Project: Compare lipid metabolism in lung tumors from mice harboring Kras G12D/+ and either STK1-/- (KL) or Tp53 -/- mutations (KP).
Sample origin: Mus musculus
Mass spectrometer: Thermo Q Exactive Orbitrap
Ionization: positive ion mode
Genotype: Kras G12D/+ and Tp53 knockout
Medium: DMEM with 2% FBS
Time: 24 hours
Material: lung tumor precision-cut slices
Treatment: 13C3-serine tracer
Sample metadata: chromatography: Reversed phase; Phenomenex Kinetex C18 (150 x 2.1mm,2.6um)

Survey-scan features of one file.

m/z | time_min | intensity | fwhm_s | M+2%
828.648 | 14.34 | 5.4e6 | 7 | 19
628.551 | 14.34 | 1.6e6 | 7 | -
593.491 | 14.34 | 1.1e6 | 6 | -
1174.056 | 14.34 | 8.3e5 | 5 | -
854.755 | 14.34 | 7.1e5 | 10 | -
753.428 | 14.35 | 3.1e6 | 6 | -
840.729 | 14.35 | 2.6e6 | 5 | -
782.760 | 14.35 | 1.1e6 | 13 | -
848.673 | 14.35 | 7.3e5 | 10 | -
845.724 | 14.36 | 2.2e6 | 9 | 54
1225.139 | 14.36 | 2.1e6 | 6 | 40
1003.843 | 14.36 | 2.0e6 | 23 | -
1132.045 | 14.36 | 1.2e6 | 4 | 41
944.752 | 14.36 | 1.1e6 | 19 | -
1030.805 | 14.36 | 1.1e6 | 11 | -
793.701 | 14.36 | 9.2e5 | 13 | -
790.692 | 14.36 | 7.0e5 | 11 | -
703.575 | 14.37 | 1.8e6 | 2 | -
768.554 | 14.37 | 1.7e6 | 2 | -
788.617 | 14.37 | 1.7e6 | 2 | -
719.578 | 14.37 | 1.3e6 | 2 | -
810.600 | 14.37 | 1.3e6 | 2 | -
812.673 | 14.37 | 1.3e6 | 3 | -
783.573 | 14.37 | 1.2e6 | 12 | -
720.591 | 14.37 | 9.8e5 | 4 | -
756.552 | 14.37 | 9.0e5 | 7 | -
855.758 | 14.37 | 8.6e5 | 9 | -
725.531 | 14.37 | 8.3e5 | 5 | -
882.791 | 14.37 | 7.2e5 | 23 | -
730.538 | 14.37 | 6.7e5 | 12 | -
763.604 | 14.37 | 5.8e5 | 5 | -
847.689 | 14.37 | 5.5e5 | 13 | -
629.606 | 14.37 | 5.4e5 | 17 | -
876.647 | 14.37 | 4.6e6 | 7 | 23
853.752 | 14.37 | 1.2e6 | 10 | -
606.619 | 14.37 | 1.0e6 | 12 | -
840.706 | 14.38 | 4.8e6 | 15 | -
867.730 | 14.38 | 4.2e6 | 12 | -
932.806 | 14.38 | 2.1e6 | 20 | -
849.737 | 14.38 | 1.3e6 | 9 | 104
866.662 | 14.38 | 9.2e5 | 16 | -
596.561 | 14.39 | 5.2e6 | 6 | -
631.567 | 14.39 | 3.9e6 | 6 | 9
883.773 | 14.39 | 2.2e6 | 16 | -
808.703 | 14.39 | 1.7e6 | 7 | 30
1004.843 | 14.39 | 1.1e6 | 18 | -
601.517 | 14.39 | 1.1e6 | 7 | -
852.748 | 14.39 | 8.8e5 | 10 | -
848.695 | 14.40 | 1.2e6 | 6 | 19
878.701 | 14.40 | 7.6e5 | 10 | -
1344.249 | 14.40 | 5.6e5 | 8 | -
675.532 | 14.43 | 6.0e5 | 6 | -
910.813 | 14.43 | 1.9e6 | 19 | -
933.810 | 14.43 | 1.6e6 | 20 | -
854.699 | 14.43 | 8.0e5 | 8 | -
1345.252 | 14.43 | 7.0e5 | 7 | -
861.743 | 14.43 | 6.9e5 | 10 | -
865.553 | 14.43 | 6.5e5 | 12 | -
913.762 | 14.44 | 7.7e5 | 13 | -
1322.267 | 14.44 | 5.9e5 | 7 | -
852.728 | 14.44 | 5.5e5 | 9 | -
653.549 | 14.45 | 1.7e6 | 13 | -
1005.848 | 14.45 | 8.3e5 | 17 | -
1028.864 | 14.45 | 7.6e5 | 33 | -
940.677 | 14.45 | 5.9e5 | 7 | -
839.698 | 14.46 | 3.5e6 | 9 | -
646.611 | 14.46 | 1.3e6 | 7 | -
647.615 | 14.46 | 9.2e5 | 7 | -
733.692 | 14.46 | 7.9e5 | 6 | -
608.624 | 14.46 | 6.2e5 | 6 | -
623.561 | 14.47 | 1.9e6 | 7 | -
607.621 | 14.47 | 6.0e5 | 5 | -
691.606 | 14.48 | 2.8e6 | 6 | -
846.292 | 14.48 | 1.4e6 | 5 | 59
712.600 | 14.48 | 8.6e5 | 6 | -
661.516 | 14.48 | 6.0e5 | 6 | -
645.543 | 14.49 | 4.1e6 | 6 | 9
655.566 | 14.49 | 2.4e6 | 15 | -
673.576 | 14.49 | 9.2e5 | 6 | -
822.731 | 14.49 | 7.7e5 | 7 | -
841.795 | 14.50 | 7.0e5 | 26 | -
695.558 | 14.50 | 6.8e5 | 7 | -
838.786 | 14.50 | 5.7e5 | 29 | -
690.603 | 14.50 | 6.1e6 | 7 | -
874.630 | 14.50 | 1.1e6 | 5 | -
1675.082 | 14.50 | 9.3e5 | 7 | 82
632.634 | 14.52 | 4.3e6 | 8 | -
604.536 | 14.52 | 1.5e6 | 7 | -
852.701 | 14.53 | 6.6e5 | 9 | -
654.566 | 14.54 | 9.3e5 | 8 | -
648.593 | 14.55 | 6.1e6 | 7 | -
603.533 | 14.55 | 3.5e6 | 7 | -
944.710 | 14.55 | 1.9e6 | 8 | 27
878.665 | 14.55 | 1.0e6 | 9 | -
828.648 | 14.56 | 5.4e6 | 8 | -
672.626 | 14.56 | 3.0e6 | 7 | -
830.654 | 14.56 | 1.4e6 | 7 | -
714.603 | 14.56 | 8.9e5 | 6 | -
716.619 | 14.57 | 9.2e5 | 25 | -
851.697 | 14.57 | 1.5e6 | 10 | -
634.640 | 14.57 | 1.1e6 | 7 | -
916.677 | 14.57 | 1.0e6 | 9 | -
855.665 | 14.57 | 9.1e5 | 12 | -
728.582 | 14.57 | 7.9e5 | 7 | -
1651.082 | 14.59 | 1.4e6 | 8 | 66
956.806 | 14.59 | 8.6e5 | 18 | -
613.555 | 14.59 | 7.6e5 | 8 | -
694.670 | 14.60 | 6.1e6 | 6 | 15
631.566 | 14.60 | 5.2e6 | 18 | 10
629.550 | 14.60 | 4.7e6 | 7 | -
656.570 | 14.60 | 1.1e6 | 15 | -
677.548 | 14.60 | 9.7e5 | 7 | -
773.691 | 14.60 | 5.9e5 | 15 | -
658.610 | 14.61 | 2.6e6 | 6 | 32
651.532 | 14.61 | 1.1e6 | 7 | -
891.811 | 14.61 | 8.1e5 | 20 | -
600.607 | 14.61 | 5.7e5 | 5 | -
855.731 | 14.62 | 2.6e6 | 13 | 20
990.754 | 14.63 | 3.6e6 | 11 | 40
678.551 | 14.63 | 5.6e5 | 5 | -
920.711 | 14.64 | 5.6e6 | 10 | 18
993.764 | 14.64 | 5.4e6 | 10 | 25
872.701 | 14.64 | 2.5e6 | 13 | -
892.676 | 14.64 | 9.0e5 | 10 | -
775.636 | 14.64 | 7.7e5 | 16 | -
1029.865 | 14.64 | 7.0e5 | 36 | -
983.883 | 14.64 | 6.9e5 | 32 | -
919.749 | 14.65 | 4.1e6 | 13 | 22
917.742 | 14.65 | 2.5e6 | 13 | -
1627.082 | 14.65 | 8.9e5 | 8 | -
671.558 | 14.65 | 7.2e5 | 12 | -
1464.991 | 14.65 | 5.7e5 | 7 | -
957.788 | 14.66 | 8.0e5 | 13 | -
888.801 | 14.66 | 7.2e5 | 23 | -
622.577 | 14.67 | 1.5e6 | 9 | -
569.550 | 14.67 | 5.4e5 | 7 | -
644.634 | 14.68 | 5.9e6 | 7 | 14
982.880 | 14.68 | 1.1e6 | 26 | -
918.745 | 14.68 | 9.8e5 | 14 | -
1628.085 | 14.68 | 7.4e5 | 8 | -
684.626 | 14.68 | 6.8e5 | 7 | -
832.679 | 14.69 | 8.1e5 | 11 | -
935.786 | 14.69 | 6.8e5 | 29 | -
954.847 | 14.70 | 4.8e6 | 24 | -
666.603 | 14.70 | 4.5e6 | 14 | -
916.739 | 14.70 | 4.0e6 | 13 | -
958.821 | 14.70 | 9.8e5 | 19 | -
1414.975 | 14.71 | 2.0e6 | 10 | 45
1397.949 | 14.71 | 1.5e6 | 9 | 45
608.569 | 14.71 | 1.3e6 | 17 | -
816.649 | 14.71 | 1.0e6 | 7 | -
786.637 | 14.71 | 8.7e5 | 8 | -
960.894 | 14.71 | 8.1e5 | 29 | -
1678.101 | 14.71 | 6.9e5 | 8 | -
1419.930 | 14.71 | 6.8e5 | 9 | 58
1010.912 | 14.71 | 5.8e5 | 41 | -
897.713 | 14.72 | 2.7e6 | 12 | -
937.841 | 14.72 | 1.0e6 | 23 | -
828.729 | 14.72 | 6.9e5 | 6 | -
876.661 | 14.72 | 5.7e5 | 41 | -
931.772 | 14.73 | 9.9e5 | 35 | -
668.609 | 14.73 | 5.4e5 | 15 | -
896.708 | 14.75 | 5.0e6 | 17 | -
898.716 | 14.75 | 9.2e5 | 11 | -
704.581 | 14.75 | 8.5e5 | 8 | -
547.472 | 14.76 | 6.5e5 | 10 | -
887.823 | 14.76 | 6.5e5 | 24 | -
884.766 | 14.77 | 2.7e6 | 27 | -
825.732 | 14.77 | 8.3e5 | 12 | -
625.596 | 14.78 | 2.2e6 | 10 | -
1004.866 | 14.78 | 1.5e6 | 22 | -
936.838 | 14.78 | 1.4e6 | 25 | -
593.550 | 14.78 | 9.8e5 | 5 | -
590.559 | 14.78 | 7.7e5 | 15 | -
628.587 | 14.78 | 7.0e5 | 6 | -
607.566 | 14.79 | 2.4e6 | 17 | -
934.783 | 14.79 | 1.1e6 | 34 | -
826.742 | 14.80 | 7.4e5 | 12 | -
626.599 | 14.80 | 5.6e5 | 9 | -
677.663 | 14.81 | 6.3e6 | 7 | 21
943.749 | 14.81 | 6.0e6 | 11 | 29
624.592 | 14.81 | 5.2e6 | 9 | -
589.555 | 14.81 | 1.7e6 | 16 | -
875.754 | 14.81 | 6.4e5 | 14 | -
828.684 | 14.82 | 1.1e6 | 10 | -
1660.091 | 14.82 | 1.1e6 | 8 | -
829.750 | 14.82 | 8.8e5 | 9 | 71
824.673 | 14.82 | 6.1e5 | 13 | -
660.665 | 14.83 | 2.4e6 | 7 | -
861.730 | 14.83 | 1.1e6 | 18 | -
825.737 | 14.83 | 7.3e5 | 8 | -
940.738 | 14.84 | 4.7e6 | 12 | 29
979.842 | 14.84 | 3.6e6 | 28 | -
821.724 | 14.84 | 2.5e6 | 13 | -
980.278 | 14.84 | 1.8e6 | 5 | 78
680.582 | 14.84 | 1.7e6 | 7 | -
891.726 | 14.84 | 1.2e6 | 12 | -
886.821 | 14.84 | 1.1e6 | 26 | -
551.540 | 14.84 | 9.1e5 | 8 | -
827.744 | 14.84 | 8.9e5 | 12 | -
982.851 | 14.84 | 7.1e5 | 19 | -
938.817 | 14.84 | 5.9e5 | 61 | -
1659.089 | 14.84 | 1.1e6 | 8 | -
678.677 | 14.84 | 8.3e5 | 6 | -
569.550 | 14.84 | 8.0e5 | 5 | -
878.685 | 14.84 | 7.2e5 | 7 | -
802.688 | 14.84 | 6.5e5 | 8 | -
829.688 | 14.84 | 6.1e5 | 10 | -
679.680 | 14.85 | 7.5e5 | 6 | -
873.747 | 14.85 | 6.7e5 | 14 | -
821.663 | 14.85 | 5.4e5 | 12 | -
906.790 | 14.86 | 4.4e6 | 26 | -
893.735 | 14.86 | 2.9e6 | 15 | -
890.723 | 14.86 | 2.0e6 | 12 | -
858.695 | 14.86 | 9.5e5 | 14 | -
828.748 | 14.86 | 6.2e5 | 12 | -
586.577 | 14.86 | 6.1e5 | 5 | -
793.764 | 14.86 | 5.6e5 | 18 | -
932.837 | 14.87 | 2.6e6 | 26 | -
811.794 | 14.87 | 1.6e6 | 23 | -
981.849 | 14.87 | 1.5e6 | 23 | -
801.684 | 14.87 | 1.2e6 | 8 | -
947.879 | 14.88 | 2.3e6 | 24 | 26
804.684 | 14.88 | 9.4e5 | 8 | -
977.836 | 14.89 | 2.8e6 | 27 | -
955.847 | 14.89 | 2.2e6 | 4 | -
885.770 | 14.89 | 1.4e6 | 26 | -
883.764 | 14.89 | 6.3e5 | 21 | -
715.346 | 14.89 | 6.0e5 | 12 | -
866.744 | 14.90 | 1.5e6 | 7 | 17
1032.821 | 14.90 | 6.4e5 | 7 | -
692.618 | 14.91 | 2.1e6 | 8 | -
957.848 | 14.91 | 8.2e5 | 19 | -
688.660 | 14.91 | 5.8e5 | 8 | -
1423.964 | 14.92 | 4.8e6 | 7 | 48
573.487 | 14.92 | 3.6e6 | 8 | -
858.781 | 14.92 | 3.1e6 | 22 | -
1445.946 | 14.92 | 2.1e6 | 6 | 49
657.582 | 14.92 | 9.4e5 | 18 | -
1498.409 | 14.92 | 6.5e5 | 10 | -
862.734 | 14.92 | 6.0e5 | 10 | -
1440.991 | 14.93 | 6.2e6 | 8 | 50
895.749 | 14.93 | 5.0e6 | 12 | 19
830.699 | 14.93 | 1.5e6 | 10 | -
722.672 | 14.93 | 1.1e6 | 20 | -
583.508 | 14.93 | 7.9e5 | 13 | -
810.791 | 14.94 | 3.0e6 | 21 | -
831.731 | 14.94 | 2.3e6 | 7 | -
674.608 | 14.94 | 1.1e6 | 6 | -
766.634 | 14.94 | 7.7e5 | 7 | -
937.581 | 14.94 | 7.0e5 | 13 | -
892.739 | 14.95 | 3.5e6 | 12 | -
1635.087 | 14.95 | 1.3e6 | 8 | -
958.879 | 14.96 | 1.8e6 | 27 | -
1499.411 | 14.96 | 1.0e6 | 13 | -
918.825 | 14.96 | 6.0e5 | 14 | -
1502.408 | 14.96 | 6.0e5 | 12 | -
945.832 | 14.96 | 5.9e5 | 13 | -
1000.832 | 14.97 | 2.5e6 | 21 | -
1004.844 | 14.97 | 8.2e5 | 19 | -
712.681 | 14.97 | 5.5e5 | 7 | -
885.809 | 14.98 | 1.1e6 | 15 | -
833.738 | 14.98 | 9.7e5 | 9 | -
580.528 | 14.98 | 7.0e5 | 23 | -
1695.107 | 14.98 | 6.9e5 | 8 | -
812.797 | 14.98 | 5.6e5 | 19 | -
793.711 | 14.98 | 3.4e6 | 15 | -
682.670 | 14.98 | 1.2e6 | 7 | -
742.598 | 14.98 | 6.7e5 | 5 | -
908.766 | 14.99 | 2.8e6 | 28 | -
804.747 | 14.99 | 1.0e6 | 13 | -
800.672 | 14.99 | 6.3e5 | 8 | -
925.744 | 14.99 | 5.9e5 | 12 | -
955.772 | 14.99 | 5.9e5 | 17 | -
809.763 | 15.00 | 1.0e6 | 12 | 44
1515.006 | 15.00 | 8.7e5 | 7 | 44
792.707 | 15.02 | 6.1e6 | 16 | -
865.713 | 15.02 | 5.0e6 | 7 | -
1001.836 | 15.02 | 1.8e6 | 20 | -
794.714 | 15.02 | 1.5e6 | 9 | -
799.731 | 15.02 | 1.4e6 | 10 | -
924.741 | 15.02 | 1.2e6 | 15 | -
910.772 | 15.02 | 7.0e5 | 13 | -
1696.111 | 15.02 | 5.9e5 | 10 | -
801.737 | 15.03 | 1.8e6 | 10 | 105
805.751 | 15.03 | 1.8e6 | 13 | 82
798.728 | 15.03 | 1.1e6 | 11 | -
664.660 | 15.03 | 6.5e5 | 7 | -
813.778 | 15.03 | 5.8e5 | 10 | 93
800.734 | 15.05 | 9.9e5 | 11 | -
1558.405 | 15.05 | 9.1e5 | 8 | 66
797.724 | 15.05 | 2.7e6 | 14 | -
1510.416 | 15.05 | 9.2e5 | 6 | -
1531.394 | 15.05 | 8.6e5 | 10 | -
665.663 | 15.05 | 6.6e5 | 5 | -
674.632 | 15.06 | 3.5e6 | 7 | -
709.692 | 15.06 | 3.0e6 | 7 | -
615.626 | 15.06 | 2.3e6 | 7 | -
1537.424 | 15.07 | 1.1e6 | 8 | -
1555.394 | 15.07 | 7.0e5 | 9 | -
1534.409 | 15.08 | 1.4e6 | 9 | -
1512.422 | 15.08 | 7.7e5 | 8 | -
1509.412 | 15.08 | 7.2e5 | 8 | -
602.623 | 15.08 | 5.8e5 | 5 | -
614.623 | 15.09 | 4.3e6 | 7 | -
688.600 | 15.10 | 2.6e6 | 6 | 18
1556.398 | 15.11 | 1.1e6 | 7 | -
1491.006 | 15.11 | 1.0e6 | 9 | 49
616.630 | 15.11 | 8.7e5 | 7 | -
742.634 | 15.11 | 7.4e5 | 7 | -
1538.429 | 15.11 | 6.5e5 | 9 | -
585.524 | 15.12 | 5.6e5 | 10 | -
608.634 | 15.12 | 1.6e6 | 7 | -
1536.420 | 15.12 | 1.2e6 | 10 | -
1326.299 | 15.13 | 3.1e6 | 6 | 69
1348.280 | 15.13 | 1.5e6 | 6 | 71
1474.979 | 15.13 | 1.0e6 | 10 | -
623.504 | 15.13 | 9.1e5 | 8 | -
813.684 | 15.14 | 4.6e6 | 2 | -
648.629 | 15.14 | 1.8e6 | 3 | -
811.669 | 15.14 | 1.5e6 | 2 | -
703.574 | 15.14 | 1.4e6 | 4 | -
841.715 | 15.14 | 1.1e6 | 5 | -
787.668 | 15.14 | 1.0e6 | 2 | -
788.617 | 15.14 | 8.3e5 | 4 | -
756.551 | 15.14 | 6.0e5 | 2 | -
744.553 | 15.14 | 5.6e5 | 9 | -
720.590 | 15.14 | 5.5e5 | 9 | -
869.748 | 15.17 | 5.0e6 | 16 | -
698.642 | 15.17 | 4.8e6 | 7 | 14
735.708 | 15.17 | 9.1e5 | 7 | -
640.638 | 15.17 | 8.4e5 | 6 | -
817.714 | 15.17 | 8.0e5 | 6 | -
1352.314 | 15.18 | 7.6e5 | 4 | 49
1471.962 | 15.19 | 3.1e6 | 9 | 57
718.634 | 15.19 | 1.6e6 | 9 | 14
852.645 | 15.19 | 9.4e5 | 8 | -
583.566 | 15.19 | 5.5e6 | 6 | 8
842.744 | 15.19 | 3.3e6 | 6 | -
870.752 | 15.19 | 2.5e6 | 15 | -
845.754 | 15.19 | 7.1e5 | 4 | -
1471.020 | 15.19 | 6.7e5 | 6 | -
598.576 | 15.20 | 1.0e6 | 7 | -
1351.373 | 15.24 | 4.6e6 | 10 | 89
906.759 | 15.24 | 2.0e6 | 16 | -
635.653 | 15.24 | 1.9e6 | 21 | -
920.310 | 15.24 | 9.5e5 | 6 | -
1041.774 | 15.24 | 9.3e5 | 9 | -
1350.372 | 15.25 | 3.3e6 | 10 | -
921.730 | 15.25 | 9.3e5 | 15 | -
694.598 | 15.25 | 9.3e5 | 7 | -
1026.848 | 15.25 | 6.6e5 | 24 | -
1355.370 | 15.25 | 1.5e6 | 11 | -
1040.770 | 15.26 | 1.1e6 | 11 | -
922.309 | 15.26 | 7.5e5 | 5 | -
1043.779 | 15.26 | 6.2e5 | 11 | -
855.766 | 15.26 | 5.4e5 | 16 | -
905.757 | 15.27 | 3.1e6 | 26 | -
1417.994 | 15.27 | 1.1e6 | 12 | -
858.792 | 15.27 | 8.4e5 | 16 | -
674.608 | 15.27 | 6.3e5 | 6 | -
848.743 | 15.28 | 9.8e5 | 12 | -
849.747 | 15.28 | 8.7e5 | 10 | 93
1703.113 | 15.28 | 8.2e5 | 9 | 82
850.688 | 15.28 | 8.0e5 | 13 | -
907.763 | 15.28 | 7.3e5 | 12 | -
856.679 | 15.28 | 7.1e5 | 7 | -
968.761 | 15.29 | 1.4e6 | 20 | -
1399.964 | 15.30 | 1.1e6 | 11 | 36
625.576 | 15.30 | 6.6e5 | 6 | -
1418.997 | 15.30 | 5.4e5 | 13 | -
969.764 | 15.31 | 4.3e6 | 42 | 22
647.558 | 15.31 | 1.6e6 | 6 | -
922.758 | 15.31 | 1.4e6 | 11 | 47
854.744 | 15.32 | 2.0e6 | 6 | 23
853.760 | 15.32 | 7.3e5 | 13 | -
836.734 | 15.32 | 7.2e5 | 6 | -
1032.894 | 15.32 | 6.3e5 | 25 | -
647.458 | 15.32 | 1.7e6 | 7 | -
1416.991 | 15.32 | 1.1e6 | 12 | -
535.508 | 15.32 | 6.2e5 | 20 | -
928.780 | 15.32 | 5.7e5 | 9 | -
966.754 | 15.33 | 5.2e6 | 21 | -
808.775 | 15.33 | 3.3e6 | 21 | -
925.767 | 15.33 | 1.0e6 | 11 | -
921.694 | 15.33 | 9.9e5 | 10 | -
929.783 | 15.33 | 5.9e5 | 10 | 57
1421.945 | 15.33 | 5.8e5 | 12 | -
924.704 | 15.35 | 1.3e6 | 9 | 28
894.693 | 15.35 | 8.4e5 | 14 | -
813.684 | 15.36 | 4.9e6 | 2 | -
781.459 | 15.36 | 2.5e6 | 6 | -
648.629 | 15.36 | 2.3e6 | 2 | -
809.779 | 15.36 | 2.0e6 | 20 | -
811.668 | 15.36 | 1.5e6 | 2 | -
724.527 | 15.36 | 1.4e6 | 7 | -
817.706 | 15.36 | 1.4e6 | 3 | -
841.715 | 15.36 | 1.1e6 | 2 | -
768.553 | 15.36 | 1.0e6 | 3 | -
762.601 | 15.36 | 9.1e5 | 3 | -
